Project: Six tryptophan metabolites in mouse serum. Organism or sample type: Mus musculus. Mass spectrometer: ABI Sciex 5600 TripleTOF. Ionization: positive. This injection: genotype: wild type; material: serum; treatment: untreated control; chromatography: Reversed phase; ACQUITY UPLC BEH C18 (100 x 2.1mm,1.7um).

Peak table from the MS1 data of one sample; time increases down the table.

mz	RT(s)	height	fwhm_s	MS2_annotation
755.089	79	3.9e3	10
666.072	79	3.6e3	7
236.998	79	3.1e3	10
556.139	79	3.0e3	10
330.076	79	2.2e3	12
333.087	81	9.1e3	7
335.977	81	3.9e3	26
233.982	95	4.3e3	24
324.014	98	1.9e3	21
153.040	107	4.1e3	14
318.070	109	1.8e3	12
307.083	112	1.2e5	10
613.159	112	8.0e4	7
182.081	112	4.8e4	10
248.149	112	2.4e4	7
333.086	112	2.4e4	10
165.054	112	2.1e4	10
136.075	112	1.5e4	10
484.116	112	9.8e3	10
635.141	112	9.4e3	10
267.059	112	7.0e3	10
290.135	112	5.7e3	7
229.155	112	4.6e3	12
202.180	112	4.6e3	7
556.137	112	4.4e3	10
278.573	112	3.6e3	10
711.127	112	3.2e3	14
113.034	112	3.1e3	10
355.072	112	2.7e3	10
130.049	112	2.3e3	10
334.043	112	2.3e3	10
407.999	114	2.5e4	10
101.023	114	6.3e3	10
290.979	114	5.6e3	7
289.972	114	5.1e3	7
275.008	114	4.4e3	7
319.983	114	3.0e3	12
141.015	114	3.0e3	12
259.029	114	2.9e3	7
372.977	114	2.3e3	7
241.155	114	2.3e3	12
356.999	114	1.8e3	7
559.150	117	1.9e4	10
291.071	117	1.5e4	12
137.045	117	1.1e4	10
269.088	117	3.7e3	10
291.106	117	3.3e3	10
322.106	117	2.6e3	10
251.064	117	2.6e3	10
262.013	121	6.0e3	7
345.017	121	2.1e3	7
86.096	124	2.4e4	17
154.084	124	2.2e3	14
132.102	126	8.4e4	14	C6H14NO2+
160.076	126	5.7e4	7
285.083	128	4.1e3	10
153.041	128	2.2e3	10
218.139	131	1.8e4	10
339.156	131	3.7e3	12
294.155	133	6.9e3	17
276.145	133	4.2e3	19
262.166	140	4.2e3	10
141.958	181	2.4e3	71
245.150	188	2.6e3	10
158.961	188	2.5e3	74
279.101	190	5.5e3	10
302.170	190	2.1e3	10
311.124	193	7.8e3	7
247.129	193	7.6e3	7
166.086	195	1.6e5	7
120.080	195	1.2e5	7
384.115	200	6.5e3	7
168.063	200	5.1e3	7
262.087	202	1.2e4	7
205.016	202	3.0e3	7
189.044	202	2.0e3	7
127.073	202	1.8e3	7
334.134	209	2.5e3	10
220.118	214	7.2e3	10
242.100	214	3.1e3	10
217.105	221	2.2e3	10
279.134	223	2.8e3	12
232.154	231	6.0e4	10
367.151	235	4.9e3	7
189.074	238	4.0e4	7
159.092	238	8.0e3	7
188.070	240	1.1e5	10
205.097	240	9.2e4	7
195.081	269	1.2e4	10
227.089	273	9.9e3	12
169.086	273	3.7e3	7
195.063	278	5.2e3	14
213.073	280	4.6e3	10
295.129	288	9.3e3	7
183.063	307	3.4e3	10
246.170	307	2.9e3	7
246.171	316	1.8e3	10
377.147	328	2.0e3	10
209.079	330	2.3e4	10
169.086	330	5.4e3	10
123.080	330	3.2e3	10
227.089	335	5.5e3	7
187.096	335	4.0e3	10
227.089	347	3.0e3	10
209.079	352	2.5e4	7
123.080	352	3.2e3	7
169.086	352	2.7e3	10
187.097	352	2.2e3	14
547.917	361	1.8e5	7
547.582	361	1.1e5	7
548.250	361	5.9e4	7
285.131	361	1.7e4	10
420.425	361	7.9e3	7
227.128	361	2.8e3	12
821.371	364	6.5e5	7
820.869	364	3.9e5	7
560.230	364	1.2e4	7
227.090	368	2.0e3	10
428.190	371	3.9e3	14
241.105	380	1.0e4	10
197.078	380	6.5e3	7
157.086	380	3.7e3	7
269.035	380	3.2e3	7
68.012	387	2.9e3	758
241.105	394	9.1e3	10
260.186	397	1.2e4	7
206.081	402	2.2e3	7
241.105	404	4.5e3	10
255.121	404	2.2e3	10
197.117	404	1.8e3	7
196.095	409	2.4e3	7
241.105	416	3.9e4	10
201.113	416	6.1e3	14
313.061	416	5.1e3	10
330.193	423	3.1e3	14
299.148	425	2.5e3	10
180.095	447	5.6e3	7
211.094	454	8.3e4	10
171.101	454	7.7e4	10
125.096	454	4.0e4	10
283.050	454	1.2e4	10
233.076	454	1.1e4	10
284.057	454	8.5e3	10
153.090	454	7.1e3	10
143.106	454	7.0e3	10
135.080	454	3.7e3	10
227.059	454	2.2e3	10
288.054	454	2.1e3	7
313.162	459	1.0e4	7
273.167	461	2.6e3	14
195.099	461	1.9e3	10
255.120	466	1.7e4	14
215.128	466	1.1e4	17
233.138	466	3.6e3	10
327.076	466	2.2e3	10
185.115	466	2.0e3	14
977.493	473	1.5e4	7
977.242	473	1.1e4	7
976.992	473	6.9e3	7
982.736	473	4.9e3	7
479.753	482	4.1e3	7
614.344	485	1.8e4	7
54.009	516	1.1e4	527
341.093	523	2.1e3	10
269.136	525	3.1e4	10
247.154	525	4.7e3	10
229.143	528	1.8e4	12
185.117	528	7.1e3	7
225.110	528	7.0e3	7
297.066	528	5.6e3	10
190.086	528	3.3e3	7
298.072	528	3.2e3	7
139.112	528	3.0e3	10
300.069	528	3.0e3	12
331.209	528	2.1e3	19
158.961	535	2.8e3	131
738.403	542	3.2e3	14
853.970	570	5.6e3	12
854.095	570	5.3e3	12
759.196	570	4.1e3	12
854.220	570	4.1e3	12
975.821	570	3.5e3	12
976.108	570	2.7e3	12
759.085	570	2.7e3	12
975.680	570	2.6e3	12
759.530	570	2.1e3	12
976.252	570	2.0e3	12
975.964	573	3.5e3	12
853.845	573	3.2e3	12
853.718	573	2.0e3	12
199.133	601	8.7e3	7
239.126	601	7.3e3	7
311.082	601	5.4e3	7
312.088	601	2.7e3	7
153.127	601	2.1e3	7
213.110	615	1.8e4	12
211.134	620	4.2e3	10
233.115	620	3.7e3	10
246.243	623	4.2e3	7
929.973	625	7.4e3	10
